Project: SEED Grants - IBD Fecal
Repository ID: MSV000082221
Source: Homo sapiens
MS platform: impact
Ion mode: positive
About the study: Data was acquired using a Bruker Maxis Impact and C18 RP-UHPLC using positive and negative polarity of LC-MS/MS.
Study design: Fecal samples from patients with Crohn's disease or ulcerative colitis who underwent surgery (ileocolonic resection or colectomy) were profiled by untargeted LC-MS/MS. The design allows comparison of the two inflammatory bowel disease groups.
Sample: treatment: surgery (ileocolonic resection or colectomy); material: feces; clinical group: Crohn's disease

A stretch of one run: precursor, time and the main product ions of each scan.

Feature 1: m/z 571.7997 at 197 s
86.0962 | 9 / 120.0801 | 11 / 127.0521 | 10 / 155.0459 | 5 / 172.0717 | 26 / 175.1223 | 11 / 212.1387 | 6 / 235.1090 | 10
240.1334 | 5 / 255.1439 | 16 / 272.1710 | 5 / 285.1597 | 5 / 351.2143 | 5 / 352.1982 | 11 / 369.2248 | 31 / 370.2318 | 6
383.1617 | 5 / 400.1796 | 4 / 497.2878 | 18 / 569.3146 | 100

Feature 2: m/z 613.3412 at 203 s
613.2592 | 4 / 613.3401 | 100

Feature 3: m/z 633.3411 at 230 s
133.0878 | 5 / 630.3320 | 30 / 630.8350 | 18 / 631.3262 | 9 / 633.3410 | 100

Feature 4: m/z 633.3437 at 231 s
133.0869 | 8 / 333.0661 | 5 / 630.3286 | 25 / 630.8367 | 16 / 631.3299 | 6 / 633.3373 | 100

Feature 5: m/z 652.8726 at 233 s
133.0868 | 100

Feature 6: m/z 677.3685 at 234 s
89.0589 | 5 / 133.0874 | 4 / 305.1610 | 3 / 393.2088 | 4 / 674.3545 | 28 / 674.8569 | 11 / 675.3588 | 11 / 675.8581 | 3
677.3633 | 100

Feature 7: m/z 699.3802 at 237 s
89.0626 | 4 / 133.0878 | 6 / 137.0598 | 4 / 437.2422 | 3 / 481.2618 | 7 / 622.0287 | 4 / 696.3702 | 30 / 696.8730 | 20
697.3752 | 16 / 697.8510 | 4 / 699.3763 | 100

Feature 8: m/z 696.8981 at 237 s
89.0624 | 73 / 133.0877 | 100 / 155.0719 | 54 / 177.1101 | 37

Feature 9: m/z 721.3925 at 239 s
133.0858 | 12 / 177.1186 | 6 / 305.1561 | 4 / 349.1830 | 4 / 393.2096 | 6 / 437.2299 | 5 / 481.2677 | 3 / 622.0245 | 4
718.3800 | 18 / 718.8840 | 18 / 719.3870 | 7 / 719.8864 | 6 / 721.3922 | 100

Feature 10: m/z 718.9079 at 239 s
133.0867 | 100 / 481.2705 | 39 / 525.2857 | 64 / 570.3027 | 42

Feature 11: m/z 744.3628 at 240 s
124.0761 | 6 / 180.1022 | 100 / 181.1059 | 10 / 301.1561 | 4 / 303.1706 | 63 / 304.1736 | 11 / 317.1137 | 17 / 318.1126 | 3
442.1980 | 5 / 740.9007 | 4 / 741.3986 | 3

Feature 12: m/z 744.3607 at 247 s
124.0756 | 8 / 180.1028 | 100 / 181.1056 | 11 / 301.1542 | 4 / 303.1694 | 60 / 304.1752 | 12 / 317.1145 | 11 / 442.1960 | 6
443.2026 | 2

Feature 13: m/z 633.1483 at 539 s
284.8077 | 4 / 285.0115 | 4 / 357.0728 | 8 / 633.1502 | 100

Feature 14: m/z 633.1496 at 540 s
184.8890 | 4 / 355.0657 | 3 / 356.0738 | 5 / 357.0708 | 7 / 633.1476 | 100

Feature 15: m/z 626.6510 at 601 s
190.9015 | 11 / 274.9400 | 3 / 287.9391 | 3 / 351.9589 | 3 / 393.9688 | 3 / 415.9742 | 6 / 456.9926 | 4 / 540.0038 | 5
541.0090 | 15 / 542.0128 | 10 / 559.0190 | 4 / 560.0190 | 3 / 622.0279 | 7 / 623.0326 | 100 / 624.0347 | 67 / 625.0398 | 13

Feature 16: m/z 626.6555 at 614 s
190.9017 | 12 / 208.9145 | 3 / 393.9659 | 3 / 395.9616 | 3 / 413.9768 | 3 / 414.9775 | 3 / 416.9733 | 3 / 456.9866 | 4
458.0017 | 3 / 476.9939 | 6 / 477.9850 | 4 / 478.9917 | 9 / 540.0026 | 3 / 541.0117 | 13 / 542.0098 | 6 / 559.0152 | 9
560.0182 | 3 / 622.0269 | 5 / 623.0317 | 100 / 624.0345 | 87 / 625.0422 | 8

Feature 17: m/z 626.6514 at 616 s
190.9034 | 10 / 245.9384 | 3 / 284.8170 | 3 / 287.9491 | 2 / 291.9392 | 3 / 353.9536 | 3 / 354.9593 | 4 / 393.9752 | 3
394.9810 | 4 / 413.9773 | 4 / 415.9782 | 3 / 416.9882 | 2 / 457.9975 | 2 / 475.9984 | 2 / 477.9880 | 4 / 478.9929 | 5
540.0050 | 5 / 541.0073 | 15 / 542.0024 | 6 / 559.0153 | 7 / 622.0253 | 4 / 623.0316 | 100 / 624.0350 | 67 / 624.3771 | 2
625.0351 | 7

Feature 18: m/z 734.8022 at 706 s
90.9773 | 8 / 156.9888 | 4 / 158.9637 | 26 / 226.9511 | 100 / 228.9646 | 4 / 292.9563 | 4 / 294.9411 | 13 / 362.9300 | 6
